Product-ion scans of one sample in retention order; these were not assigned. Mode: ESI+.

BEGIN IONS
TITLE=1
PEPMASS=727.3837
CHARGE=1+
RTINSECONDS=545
444.3884 8
464.8646 7
546.5276 13
589.5728 8
623.2338 14
624.3240 19
642.4866 27
645.3364 91
646.1533 9
651.5010 8
654.3743 11
659.4726 8
667.4447 28
668.8425 19
669.5462 100
695.3541 8
709.6418 18
710.6091 8
END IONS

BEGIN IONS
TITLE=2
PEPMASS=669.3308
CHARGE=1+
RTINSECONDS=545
175.0159 1
181.0260 18
189.0315 3
195.0414 4
227.0458 3
239.0462 1
245.0939 7
283.1093 12
313.1199 30
339.1716 2
353.1877 3
369.1822 100
383.1956 2
501.1420 4
526.2897 2
557.2061 54
613.2689 91
669.3314 40
END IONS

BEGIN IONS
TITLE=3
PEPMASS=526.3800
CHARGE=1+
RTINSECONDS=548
104.1068 41
105.1101 13
106.1110 1
124.9996 2
184.0733 100
185.0769 35
186.0777 23
258.1101 1
259.1137 1
342.3086 2
343.3120 2
507.3634 3
508.3670 12
526.3774 24
END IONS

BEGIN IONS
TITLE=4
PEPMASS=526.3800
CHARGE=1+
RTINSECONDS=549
184.0106 36
185.0242 13
186.0409 7
506.4281 5
507.3754 81
508.3605 100
END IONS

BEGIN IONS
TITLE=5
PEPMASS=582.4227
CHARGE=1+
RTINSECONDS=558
283.2113 11
441.7829 1
524.4161 100
526.3267 5
564.4311 3
565.4894 31
END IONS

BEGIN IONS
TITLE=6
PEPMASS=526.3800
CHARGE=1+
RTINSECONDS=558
104.1067 45
105.1100 15
106.1107 2
124.9997 1
184.0732 100
185.0768 38
186.0775 28
258.1083 2
343.3103 2
508.3663 14
526.3771 30
END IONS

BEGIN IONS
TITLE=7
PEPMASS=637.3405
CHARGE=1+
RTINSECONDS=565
147.1171 1
165.0312 15
229.0991 3
239.0830 2
241.0625 8
297.1249 12
337.0240 2
353.1874 100
393.0864 5
469.1167 1
469.1581 2
525.1593 8
525.2236 22
581.2244 14
581.2854 89
637.3426 95
END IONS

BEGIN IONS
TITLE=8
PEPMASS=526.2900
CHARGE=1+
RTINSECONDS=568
104.1068 6
105.1101 2
167.9797 24
184.0733 14
185.0769 4
185.9900 2
186.0776 2
465.2350 100
482.3781 3
483.2455 5
507.3659 1
508.3661 1
526.2880 72
END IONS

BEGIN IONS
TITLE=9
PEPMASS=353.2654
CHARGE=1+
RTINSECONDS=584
123.1527 22
147.1856 9
167.0907 10
173.0113 11
219.1534 11
230.1874 8
239.1786 20
261.2878 26
266.2549 45
271.9670 16
279.3186 13
293.1779 13
295.1354 15
309.2595 20
317.2492 32
321.2680 10
326.1305 8
335.3370 100
END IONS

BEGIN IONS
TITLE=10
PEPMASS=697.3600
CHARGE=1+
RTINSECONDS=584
127.1284 5
128.9534 18
142.9382 5
251.7334 5
630.9050 4
637.3044 100
638.3096 33
END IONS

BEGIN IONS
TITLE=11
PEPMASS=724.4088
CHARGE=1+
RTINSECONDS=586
184.1777 29
597.3820 30
598.3940 44
620.8654 31
635.6495 31
637.4387 82
639.3530 98
642.2829 41
643.2890 84
650.8954 27
663.7207 50
664.5399 100
665.4664 41
666.4121 83
679.9196 29
685.3551 39
706.6095 33
707.5684 48
END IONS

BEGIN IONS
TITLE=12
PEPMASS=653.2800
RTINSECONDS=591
329.2114 3
369.2243 51
385.1986 3
447.2115 15
541.3005 12
597.2619 100
621.4481 1
END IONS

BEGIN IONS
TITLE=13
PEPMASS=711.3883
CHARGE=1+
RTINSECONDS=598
128.9535 11
181.0274 4
252.1364 3
257.8492 3
299.1487 4
301.9482 3
369.1821 100
432.3602 3
442.9019 4
447.1699 42
501.8880 4
527.0391 3
598.0469 3
621.3052 4
629.8508 3
END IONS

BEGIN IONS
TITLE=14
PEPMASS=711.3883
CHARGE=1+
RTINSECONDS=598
355.1668 2
369.1226 17
447.2396 4
576.4908 1
595.3895 1
597.3131 4
612.5741 2
626.3228 2
627.0383 2
629.1707 5
651.4860 6
652.5580 15
653.3948 100
668.4813 1
674.9854 1
681.3964 1
693.4082 2
694.5507 3
END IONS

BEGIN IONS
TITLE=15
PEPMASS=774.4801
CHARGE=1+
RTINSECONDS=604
455.4828 10
599.5344 9
671.3533 14
674.5807 10
687.4147 28
689.2393 100
690.3781 11
692.2687 34
693.1465 26
714.4734 32
715.4233 16
716.5518 24
718.2962 11
728.4080 11
730.3901 11
731.1738 12
756.5236 52
757.7098 12
END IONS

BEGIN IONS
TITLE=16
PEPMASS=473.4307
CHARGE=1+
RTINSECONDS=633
198.1357 4
227.2580 3
228.1433 12
244.0829 8
271.1960 2
286.2136 4
311.3653 3
314.2253 3
315.3198 3
362.1433 13
387.8679 5
391.0050 3
413.1665 3
415.1522 4
417.1978 21
418.2324 100
455.3242 8
456.2119 5
END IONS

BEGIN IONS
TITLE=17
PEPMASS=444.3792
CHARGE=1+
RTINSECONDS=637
233.0164 21
311.3282 69
325.2110 26
339.3062 16
357.1506 18
359.1476 68
362.7865 100
384.2290 45
385.0000 13
386.3151 51
387.0851 20
388.1787 18
400.2371 20
400.9841 22
419.1779 14
426.2720 83
427.2847 76
429.0777 14
END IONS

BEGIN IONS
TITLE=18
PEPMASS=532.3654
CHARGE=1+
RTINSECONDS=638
371.2664 6
378.2217 6
445.2521 6
447.3636 26
449.4180 11
450.8633 23
472.5528 10
473.4362 13
474.3169 35
478.4907 7
486.3734 12
488.2207 7
495.5551 11
496.4303 26
497.2978 6
513.6601 8
514.4489 70
515.4113 100
END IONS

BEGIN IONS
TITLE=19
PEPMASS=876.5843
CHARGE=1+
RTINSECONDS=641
533.6249 16
535.3110 32
557.3259 37
577.6724 100
603.5410 37
690.7781 18
699.9562 36
791.1392 44
794.4954 48
795.1680 21
814.3441 17
816.3575 35
817.4477 66
818.9866 16
842.7297 19
846.9839 21
858.6904 85
859.6969 54
END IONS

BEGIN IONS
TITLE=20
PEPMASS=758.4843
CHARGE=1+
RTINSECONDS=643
124.9997 3
184.0732 100
476.2736 2
477.2762 1
575.4276 13
646.3305 1
699.4178 2
699.9209 3
702.3964 1
END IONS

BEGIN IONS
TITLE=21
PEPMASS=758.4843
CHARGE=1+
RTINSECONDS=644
184.0126 51
184.9825 2
299.0766 2
429.2372 4
476.2609 9
477.3761 4
503.2025 5
575.3417 3
646.3240 2
676.4000 2
697.1920 2
699.4864 100
700.7798 17
702.4501 14
716.5016 5
726.4509 2
727.6646 2
740.6057 19
END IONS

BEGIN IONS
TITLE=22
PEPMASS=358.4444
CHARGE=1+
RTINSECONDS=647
357.4390 23
358.1483 1
358.3540 1
358.4449 100
END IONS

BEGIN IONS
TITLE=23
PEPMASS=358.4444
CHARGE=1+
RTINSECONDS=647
196.1181 44
209.2644 27
212.2029 24
222.0588 16
226.1982 11
235.9510 19
284.2823 19
288.2703 15
298.2626 26
299.3581 22
301.2844 21
302.2738 15
314.0904 31
318.0956 23
340.2850 100
341.3526 27
350.3480 43
353.4356 17
END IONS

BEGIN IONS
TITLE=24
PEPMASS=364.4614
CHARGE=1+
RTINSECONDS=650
127.1674 20
189.0825 21
196.2338 20
271.2797 24
272.3289 23
279.0666 20
280.2085 19
290.3014 39
305.2517 53
306.1537 42
307.9575 100
309.3068 28
321.1983 19
322.2924 47
328.1790 30
329.3856 50
346.0503 99
356.0780 47
END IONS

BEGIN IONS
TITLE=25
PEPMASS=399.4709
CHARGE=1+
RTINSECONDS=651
101.0952 4
111.0436 4
128.9534 12
143.0105 6
186.2353 3
199.0726 34
213.0543 31
234.9169 9
243.9286 3
285.3127 3
296.2950 10
299.1631 4
301.1402 12
310.3090 4
311.2942 100
340.8803 8
353.3189 5
381.3117 6
END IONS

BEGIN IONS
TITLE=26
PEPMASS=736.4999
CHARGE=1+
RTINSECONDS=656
184.0438 11
329.1375 19
437.3521 15
454.4017 13
569.3047 16
593.1731 23
651.1815 88
652.0211 27
654.2568 22
655.3818 34
660.3950 12
676.2897 31
677.1938 29
678.4386 39
701.6400 17
718.3090 26
719.4220 15
736.4909 100
END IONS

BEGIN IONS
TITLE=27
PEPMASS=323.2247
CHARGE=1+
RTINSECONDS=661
149.0872 6
168.0590 7
169.1003 4
171.1473 6
185.1311 5
191.1297 4
193.0800 6
235.2964 9
239.0385 6
245.2211 10
263.1504 23
264.0937 5
277.2892 5
287.2505 8
292.9689 7
300.0148 7
305.2524 100
306.1071 16
END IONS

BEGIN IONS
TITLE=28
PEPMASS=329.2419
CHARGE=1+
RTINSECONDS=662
137.0368 6
185.2000 9
186.1540 6
203.2326 6
213.0959 8
237.2281 7
247.1294 7
251.1475 19
253.1081 19
255.2639 24
269.2466 15
271.2190 22
283.3538 7
293.3121 15
300.2411 7
310.2314 15
311.2822 100
312.2433 29
END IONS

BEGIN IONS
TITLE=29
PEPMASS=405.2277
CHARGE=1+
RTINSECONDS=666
133.1767 11
183.1219 16
283.2117 15
286.1574 12
293.3015 32
319.3734 14
320.0957 13
321.1386 24
322.8319 22
335.2135 12
345.0539 48
347.2697 12
349.2332 22
363.3238 16
369.3941 26
387.4292 100
388.3938 14
396.3904 14
END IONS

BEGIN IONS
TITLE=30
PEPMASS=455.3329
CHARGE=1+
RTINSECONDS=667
212.9626 17
273.0420 13
313.3265 31
339.3863 28
369.3944 15
370.1701 25
371.2248 97
372.2645 12
373.1155 25
381.4442 22
395.0864 55
397.2760 83
398.3348 13
411.2059 19
412.3468 16
437.4521 100
438.4336 51
447.1532 33
END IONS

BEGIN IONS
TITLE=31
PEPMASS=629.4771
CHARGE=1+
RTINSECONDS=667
104.1066 4
128.9532 17
164.9204 7
258.8985 3
262.9800 6
273.9160 4
275.3131 3
349.9591 4
351.3972 4
417.3874 4
431.8022 4
487.2332 11
547.1598 12
571.3709 5
573.3110 42
574.3148 6
623.8071 4
629.4773 100
END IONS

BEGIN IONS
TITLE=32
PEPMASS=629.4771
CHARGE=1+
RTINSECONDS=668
337.3019 8
444.1587 9
544.2513 30
545.2748 44
547.2445 48
548.2761 11
569.1314 33
570.1174 13
571.3414 34
572.3889 10
573.3305 100
574.4210 17
586.1060 7
595.4139 6
597.5830 13
610.9356 23
611.7212 34
612.5706 19
END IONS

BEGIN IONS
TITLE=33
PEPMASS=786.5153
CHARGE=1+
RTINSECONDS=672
184.0391 58
465.3315 13
546.4024 29
568.4382 10
696.6567 10
700.8651 27
701.4980 100
702.4398 21
704.1075 16
705.3928 45
726.2226 24
727.1495 19
728.4473 33
729.4249 11
742.2818 10
768.5718 23
769.4971 12
786.5211 35
END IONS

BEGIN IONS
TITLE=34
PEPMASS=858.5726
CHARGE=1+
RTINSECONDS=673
184.0808 13
219.1991 13
716.3127 16
755.3431 15
763.3629 13
773.2150 100
774.2315 16
776.4315 58
777.3141 19
795.8135 11
796.6901 12
798.4035 15
799.5045 23
800.5924 30
801.3751 13
802.5274 15
814.3325 24
840.7548 42
END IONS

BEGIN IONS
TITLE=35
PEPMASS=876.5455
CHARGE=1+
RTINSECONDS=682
485.1815 12
525.2985 14
577.5682 69
603.6333 53
659.0070 10
756.4369 43
791.3076 93
794.3988 32
802.4701 14
816.1785 41
817.2308 21
818.4863 18
819.2493 11
832.2126 14
840.5088 14
858.6181 33
859.6719 21
876.5490 100
END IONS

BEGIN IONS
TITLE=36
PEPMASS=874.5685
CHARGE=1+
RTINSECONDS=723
575.4242 34
577.6571 36
601.5606 56
691.5511 19
702.8632 16
731.3905 19
732.4410 16
789.2938 100
790.1932 32
792.0962 49
793.3485 36
814.3746 48
815.7050 22
816.6990 27
817.5256 33
844.5196 15
856.5626 73
857.7435 64
END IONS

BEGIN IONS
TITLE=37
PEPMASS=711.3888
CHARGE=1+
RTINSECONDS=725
177.1284 2
265.1142 2
454.3640 5
457.3026 3
458.2220 2
505.1850 2
535.5696 3
623.5505 3
625.4673 22
626.3654 35
627.0999 2
628.8862 5
650.9064 4
653.3151 100
654.0012 5
667.7723 2
692.8408 6
693.6677 3
END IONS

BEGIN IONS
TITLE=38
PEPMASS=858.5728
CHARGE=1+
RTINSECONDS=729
507.3208 20
561.4375 15
640.4774 25
702.6065 17
772.6325 16
773.4844 100
776.4172 49
777.2435 74
795.9237 18
797.8784 16
798.5165 18
799.4056 31
800.4819 52
801.3552 14
802.5828 29
826.5590 25
840.6845 99
842.1317 19
END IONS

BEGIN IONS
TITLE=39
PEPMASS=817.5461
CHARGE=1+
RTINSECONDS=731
217.1599 1
219.1025 11
538.2757 1
575.0470 3
576.2228 88
614.0820 2
631.0515 5
632.2438 100
636.2051 1
687.7050 2
688.4438 16
732.3410 3
735.4388 2
757.5856 1
759.4620 2
799.6036 1
800.5254 1
END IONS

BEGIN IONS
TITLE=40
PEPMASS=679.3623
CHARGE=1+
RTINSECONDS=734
184.1916 54
189.1223 11
231.1675 35
361.4163 30
369.3070 28
423.3975 33
496.5329 27
519.3397 11
589.6773 16
597.2275 12
615.0779 8
618.8723 28
621.5657 14
623.6324 52
634.3297 19
647.7081 27
661.3791 66
662.6518 100
END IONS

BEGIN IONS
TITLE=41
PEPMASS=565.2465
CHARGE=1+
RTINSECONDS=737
159.0499 2
215.0991 4
223.0201 1
241.1472 4
243.1702 2
271.1746 11
279.1199 7
335.1344 18
377.1467 2
453.1339 6
509.1674 100
547.4224 1
END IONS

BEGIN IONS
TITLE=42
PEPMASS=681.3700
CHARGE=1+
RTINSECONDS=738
425.1824 5
508.4372 5
548.3569 5
556.4084 9
561.4604 14
566.3464 6
596.0909 23
599.4203 15
603.5894 6
618.3420 6
621.4580 57
622.4203 100
623.4108 5
625.4938 12
639.4306 14
660.6114 8
663.4969 10
664.3762 11
END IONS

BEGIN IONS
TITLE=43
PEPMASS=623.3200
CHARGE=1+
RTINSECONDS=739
147.1166 5
148.1199 2
189.1644 1
223.0513 1
239.0470 1
240.0520 1
244.9973 4
295.1100 2
296.1122 2
321.0282 2
377.0908 5
378.0941 3
433.1534 22
434.1573 38
435.1596 11
510.1875 1
566.2526 1
623.3162 100
END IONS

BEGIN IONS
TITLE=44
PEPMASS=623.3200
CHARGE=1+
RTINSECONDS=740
241.2103 4
242.1949 4
271.2099 6
272.2130 9
273.2147 5
279.0898 4
280.1258 4
335.1501 7
336.1832 10
337.1969 8
433.1736 15
434.1728 25
435.1581 6
509.2423 5
510.2489 22
511.2107 33
566.3182 33
567.2709 100
END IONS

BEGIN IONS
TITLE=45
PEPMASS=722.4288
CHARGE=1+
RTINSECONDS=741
184.0790 11
586.4469 13
601.6720 18
626.4678 17
637.1757 44
638.1865 29
639.5786 55
640.3974 36
641.2109 36
661.4911 35
662.2607 25
663.5312 20
664.2996 10
665.3344 17
678.5942 17
692.5709 9
704.5632 25
705.4547 100
END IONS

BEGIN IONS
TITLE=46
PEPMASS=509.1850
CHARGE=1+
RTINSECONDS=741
222.9911 11
237.0590 3
238.1134 2
241.0589 1
279.0728 8
397.0213 5
453.0829 100
454.1237 2
460.0977 15
END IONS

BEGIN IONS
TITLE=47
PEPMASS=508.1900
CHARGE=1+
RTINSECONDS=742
223.0468 11
237.0546 34
240.9851 1
279.1042 5
297.0751 2
311.0939 4
371.0443 2
397.0078 3
423.0013 1
453.0939 54
459.0832 100
464.0604 1
489.5366 4
490.5175 4
491.4709 1
END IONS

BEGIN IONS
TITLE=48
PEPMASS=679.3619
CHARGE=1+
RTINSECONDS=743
307.2437 47
359.1986 8
379.3315 35
538.3405 13
581.3669 6
594.2906 10
621.4182 57
622.2070 8
647.7525 23
660.7846 32
661.8577 100
END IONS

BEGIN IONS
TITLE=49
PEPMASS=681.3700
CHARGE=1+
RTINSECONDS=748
262.2502 87
263.2797 17
379.2395 17
500.6088 61
501.5697 48
505.2832 21
518.4828 22
519.6241 19
596.2195 77
597.1060 52
599.3394 100
618.3869 28
621.3450 63
622.8003 23
623.4750 86
637.1700 23
662.6083 19
663.5012 50
END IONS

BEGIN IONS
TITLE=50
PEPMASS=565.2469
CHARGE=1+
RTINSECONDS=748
215.0478 6
241.1664 9
271.2526 10
335.0808 33
465.4635 6
480.2536 14
480.9893 8
483.2577 71
503.2555 10
504.4870 21
505.2965 20
506.3569 15
507.2703 13
509.1889 100
521.1097 10
546.6682 20
547.5775 46
548.3375 17
END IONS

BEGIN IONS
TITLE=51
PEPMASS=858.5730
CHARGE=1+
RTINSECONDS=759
505.2569 20
720.6005 100
750.9192 11
773.2780 56
774.3244 24
775.8354 14
776.6166 20
777.4431 26
797.3679 10
798.4078 26
799.5553 25
800.6230 25
801.4664 10
814.4965 23
822.8758 24
826.9588 10
840.5274 52
841.7141 12
END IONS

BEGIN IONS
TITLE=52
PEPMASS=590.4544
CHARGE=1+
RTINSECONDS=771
184.0864 6
498.4884 8
503.4778 12
504.5937 6
505.1989 19
505.9419 6
507.2427 7
508.2282 8
509.0609 16
519.1422 6
530.3786 6
531.3683 10
532.2966 20
533.2770 9
554.6020 8
558.5445 11
572.5181 87
573.5121 100
END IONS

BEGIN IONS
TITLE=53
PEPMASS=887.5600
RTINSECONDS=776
588.3315 3
608.3068 1
704.5128 3
769.3988 1
785.5393 100
786.2219 2
788.4818 1
789.5250 4
801.6315 11
802.4437 9
803.1552 4
805.4294 9
827.5552 5
828.6712 8
829.6211 32
857.2154 4
869.5524 6
870.5911 3
END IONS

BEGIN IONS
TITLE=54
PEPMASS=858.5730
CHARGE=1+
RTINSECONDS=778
518.3986 65
598.5275 16
640.1819 19
654.6828 11
726.5837 11
769.0061 10
773.4214 100
774.3005 38
776.2500 24
777.4528 64
778.5464 10
798.4500 55
799.6387 41
800.7103 41
815.4246 14
822.4548 29
840.6810 57
841.5908 23
END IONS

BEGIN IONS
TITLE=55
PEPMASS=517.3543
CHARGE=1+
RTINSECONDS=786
278.2924 10
392.9437 6
431.7028 7
433.1198 11
434.8051 14
435.8481 7
456.9663 19
458.2016 5
459.2684 11
460.2518 5
467.3391 6
471.5087 5
473.3533 8
481.5902 11
498.7893 14
499.4577 100
500.3813 9
506.2867 5
END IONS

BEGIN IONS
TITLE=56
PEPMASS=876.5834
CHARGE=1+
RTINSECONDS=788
577.6449 100
603.6309 56
624.6743 17
730.5627 16
791.2474 38
792.1902 19
794.1378 33
794.7858 36
795.5120 20
816.5997 22
817.5231 47
818.6744 20
834.9298 14
837.5248 16
840.3396 18
847.1219 17
858.7109 38
859.7748 39
END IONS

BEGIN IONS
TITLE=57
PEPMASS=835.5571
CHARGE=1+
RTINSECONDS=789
128.9529 2
163.1118 8
179.1065 3
184.0737 3
203.1437 2
207.1738 2
219.1743 100
235.1700 2
252.0616 8
262.1185 1
280.1265 1
294.1071 1
308.1240 65
336.1913 24
345.2721 1
364.1865 49
497.9941 1
652.6078 2
END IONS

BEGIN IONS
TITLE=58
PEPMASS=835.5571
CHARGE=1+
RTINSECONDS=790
219.0899 39
308.1514 26
336.1583 5
364.0627 90
470.2667 9
524.8723 6
526.1584 100
580.2690 4
581.6711 26
582.2958 90
686.0906 6
687.3475 16
688.3379 77
743.4067 8
744.3380 33
753.2601 4
776.6327 11
800.2206 9
END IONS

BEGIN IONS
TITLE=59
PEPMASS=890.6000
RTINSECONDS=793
591.6782 15
698.2458 16
720.4080 13
748.1227 13
772.7318 17
805.2798 52
806.1057 29
807.7764 33
808.5718 100
809.3359 16
827.7567 16
830.3516 40
832.5814 31
833.4269 41
846.5014 41
847.5074 16
872.3628 50
873.2154 21
END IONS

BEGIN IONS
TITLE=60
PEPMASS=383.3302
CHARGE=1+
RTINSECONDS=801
83.1106 4
109.1153 4
128.9885 7
157.1348 10
239.2872 4
245.2933 4
247.2031 17
267.2209 8
271.2147 11
273.3369 5
299.0359 8
301.2563 17
301.9969 4
323.1348 16
325.2731 6
341.7831 5
355.4399 8
365.3529 100
END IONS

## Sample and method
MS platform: LTQ Velos ETD
Run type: pooled QC
Method: LC-MS/MS lipidomics positive mode
Project: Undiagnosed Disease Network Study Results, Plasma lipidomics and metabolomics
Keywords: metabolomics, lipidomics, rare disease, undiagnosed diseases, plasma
